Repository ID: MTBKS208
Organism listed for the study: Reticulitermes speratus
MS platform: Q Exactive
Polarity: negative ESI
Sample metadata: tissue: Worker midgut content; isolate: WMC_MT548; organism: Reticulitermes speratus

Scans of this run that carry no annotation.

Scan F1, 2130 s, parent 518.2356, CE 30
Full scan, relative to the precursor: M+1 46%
M/Z;Relative intensity
57.0101;23
67.0478;18
68.0201;22
75.9587;21
100.9019;24
252.0124;26
385.2589;54
386.2549;31
415.2308;100
429.2433;67
473.2389;83

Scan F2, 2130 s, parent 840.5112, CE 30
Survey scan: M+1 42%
M/Z;Relative intensity
96.9585;62
109.0120;4
111.0642;4
157.9796;4
219.8052;4
281.2479;100
282.2518;11
423.8263;5
742.5378;12
743.5389;8

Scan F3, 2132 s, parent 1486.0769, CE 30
M/Z;Relative intensity
149.8394;1
196.0355;1
276.1740;1
281.2479;100
282.2511;10
412.7270;1
478.2905;2
742.5385;15
743.5405;2
879.3442;2
1360.7792;2

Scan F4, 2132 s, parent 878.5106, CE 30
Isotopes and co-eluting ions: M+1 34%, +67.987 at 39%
M/Z;Relative intensity
90.0326;6
107.8451;6
117.8731;7
222.0155;8
280.1058;7
281.2476;100
282.2509;18
285.9334;13
568.1882;26
718.8107;7
742.5355;31
832.4293;8

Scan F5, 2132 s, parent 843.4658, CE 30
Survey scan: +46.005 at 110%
M/Z;Relative intensity
208.2514;18
281.2482;100
337.3803;18
522.6992;18
776.0046;21

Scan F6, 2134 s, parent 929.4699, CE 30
M/Z;Relative intensity
78.0052;42
281.2498;62
527.2084;100
632.5760;49

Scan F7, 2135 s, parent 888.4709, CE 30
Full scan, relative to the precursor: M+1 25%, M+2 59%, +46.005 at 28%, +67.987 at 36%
M/Z;Relative intensity
78.9576;60
168.8985;7
182.0204;12
196.0370;20
251.9723;9
267.9669;8
281.2477;32
281.9471;19
282.2512;6
285.9775;25
299.9571;18
489.1707;17
532.2117;19
534.2275;32
535.2303;7
550.2208;13
564.1983;7
578.2166;100
579.2175;17
796.4573;55
797.4547;19
888.4697;15

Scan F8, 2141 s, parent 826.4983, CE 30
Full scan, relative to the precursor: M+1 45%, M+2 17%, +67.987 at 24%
M/Z;Relative intensity
91.9826;2
103.8522;2
140.0103;2
175.9883;2
196.0388;2
281.2478;100
282.2509;11
413.9225;2
444.6970;2
742.5389;13
743.5361;5

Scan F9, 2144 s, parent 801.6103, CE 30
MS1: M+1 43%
M/Z;Relative intensity
62.0327;3
78.9576;78
162.1246;4
168.0417;85
201.7686;4
201.8453;4
281.2477;7
688.3007;4
741.5891;100
742.5919;35

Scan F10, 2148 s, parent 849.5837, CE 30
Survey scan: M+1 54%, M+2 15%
M/Z;Relative intensity
78.9577;24
146.9366;6
154.8612;5
222.9998;8
241.0105;34
281.2478;100
282.2508;11
405.2768;67
406.2794;6
567.3296;11
751.5828;4
849.5835;78

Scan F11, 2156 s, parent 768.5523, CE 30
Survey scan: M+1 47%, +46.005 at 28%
M/Z;Relative intensity
146.9370;32
237.0069;17
274.1137;17
279.2320;45
281.2484;100
305.2470;51
307.2626;65
309.2769;37
460.6631;19
479.0995;20
768.5490;25

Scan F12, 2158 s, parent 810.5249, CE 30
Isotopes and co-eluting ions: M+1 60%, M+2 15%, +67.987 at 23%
M/Z;Relative intensity
138.1484;4
140.0105;4
279.2321;100
280.2364;14
281.2467;23
283.2634;35
284.2652;7
440.0832;5
742.5356;23
743.5447;9

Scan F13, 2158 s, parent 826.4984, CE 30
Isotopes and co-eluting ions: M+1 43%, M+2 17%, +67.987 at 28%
M/Z;Relative intensity
87.0498;6
154.8393;6
279.2322;100
280.2346;9
281.2469;14
283.2636;35
299.7602;8
417.1689;7
682.4527;7
742.5358;15
763.5783;7

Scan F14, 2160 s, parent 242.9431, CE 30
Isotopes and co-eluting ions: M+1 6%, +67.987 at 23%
M/Z;Relative intensity
78.9578;4
115.9191;6
130.9821;16
146.9596;100
152.9034;11
158.9761;6
174.9547;93
189.0066;27
210.1707;4

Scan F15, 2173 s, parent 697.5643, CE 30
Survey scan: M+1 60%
M/Z;Relative intensity
78.9574;5
79.9479;5
95.1053;4
102.9472;6
124.0154;100
146.9373;13
174.9547;12
348.1916;5
520.2361;5
540.7064;5
697.5616;38

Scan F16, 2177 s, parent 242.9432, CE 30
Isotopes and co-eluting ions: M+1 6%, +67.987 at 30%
M/Z;Relative intensity
60.0739;3
78.9574;6
115.9191;5
118.9646;6
130.9819;13
146.9596;90
147.9625;3
152.9032;10
158.9771;6
174.9548;100
189.0067;26
196.9675;5

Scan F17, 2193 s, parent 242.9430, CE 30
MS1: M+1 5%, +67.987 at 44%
M/Z;Relative intensity
73.9961;2
78.9575;6
91.0173;3
104.9261;3
115.9191;8
118.9646;6
130.9822;13
146.9597;99
152.9037;6
158.9762;10
174.9548;100
189.0066;22
196.9691;5

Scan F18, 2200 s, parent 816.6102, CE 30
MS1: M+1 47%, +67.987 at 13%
M/Z;Relative intensity
79.9428;9
112.0990;7
124.8387;9
146.9364;13
151.0751;7
166.1148;7
261.2000;8
279.2319;100
592.1191;9
756.5856;30
757.5989;11

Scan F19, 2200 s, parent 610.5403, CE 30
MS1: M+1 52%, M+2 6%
M/Z;Relative intensity
53.0496;28
104.0157;33
118.8508;37
123.9031;30
149.0582;35
174.9553;48
450.7538;39
485.2866;41
564.5373;100

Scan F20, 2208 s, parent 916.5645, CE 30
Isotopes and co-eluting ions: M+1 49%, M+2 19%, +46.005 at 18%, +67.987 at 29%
M/Z;Relative intensity
128.9579;100
281.2475;73
283.2629;26
297.7011;10
487.8085;11
552.0029;10
772.5837;38
773.5875;14
859.7824;13

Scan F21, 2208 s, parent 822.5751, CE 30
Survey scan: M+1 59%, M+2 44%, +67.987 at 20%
M/Z;Relative intensity
83.9292;6
146.9392;6
281.2478;100
282.2520;18
283.2637;34
772.5750;14

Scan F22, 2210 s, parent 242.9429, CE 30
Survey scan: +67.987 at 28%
M/Z;Relative intensity
70.1047;4
78.9576;6
115.9193;9
118.9648;4
130.9819;12
146.9596;92
152.9033;7
152.9797;5
158.9771;9
174.9549;100
189.0066;24

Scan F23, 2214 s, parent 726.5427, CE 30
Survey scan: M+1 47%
M/Z;Relative intensity
78.9577;3
140.0101;2
196.0367;3
267.2693;2
279.2322;100
280.2356;11
446.3022;2
464.3135;6
465.3170;1
726.5427;13

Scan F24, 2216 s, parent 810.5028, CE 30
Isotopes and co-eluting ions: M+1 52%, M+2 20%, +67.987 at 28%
M/Z;Relative intensity
198.8538;6
279.2323;100
280.2358;7
302.2450;6
371.1329;6
464.3109;11
494.0080;6
726.5428;24
727.5504;9
732.8628;6
748.2648;6
808.2986;9

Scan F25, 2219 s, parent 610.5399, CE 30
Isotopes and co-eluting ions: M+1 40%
M/Z;Relative intensity
121.0496;33
146.9368;48
175.9184;42
242.9539;48
249.1737;40
281.7711;39
293.8985;42
310.3074;38
336.3254;77
432.3664;46
564.5360;100

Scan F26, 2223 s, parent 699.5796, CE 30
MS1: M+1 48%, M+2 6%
M/Z;Relative intensity
78.9575;12
88.0215;5
102.9473;31
103.9188;8
115.9192;7
124.0154;100
138.1552;5
146.9371;47
190.9263;5
267.1595;5
699.5777;51

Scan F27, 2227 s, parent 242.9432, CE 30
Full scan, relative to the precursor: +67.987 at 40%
M/Z;Relative intensity
78.9572;4
115.9191;8
118.9642;4
122.8922;5
127.0758;3
130.9823;8
146.9597;100
152.9030;10
158.9767;11
174.9550;92
189.0068;14
196.9692;3
219.8729;3

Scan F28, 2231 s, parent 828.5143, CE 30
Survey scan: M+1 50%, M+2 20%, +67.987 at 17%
M/Z;Relative intensity
140.0105;3
281.2481;100
282.2508;8
283.2641;39
510.9753;3
635.5923;4
725.0315;4
744.5507;22
745.5569;3
766.4681;3

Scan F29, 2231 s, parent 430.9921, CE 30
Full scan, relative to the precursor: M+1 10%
M/Z;Relative intensity
51.2007;20
52.3314;17
69.8628;22
70.4565;22
74.8557;22
91.5757;100
134.7480;24
230.9854;44
256.1104;24
322.8583;25

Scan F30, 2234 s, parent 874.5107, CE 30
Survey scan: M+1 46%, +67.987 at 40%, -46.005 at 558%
M/Z;Relative intensity
92.1081;17
133.9813;18
144.9807;19
168.8611;19
194.9234;20
196.0369;21
281.2478;85
282.2521;27
283.2640;41
475.1369;21
538.2612;25
564.2572;23
566.2531;58
782.4714;25
874.5084;100
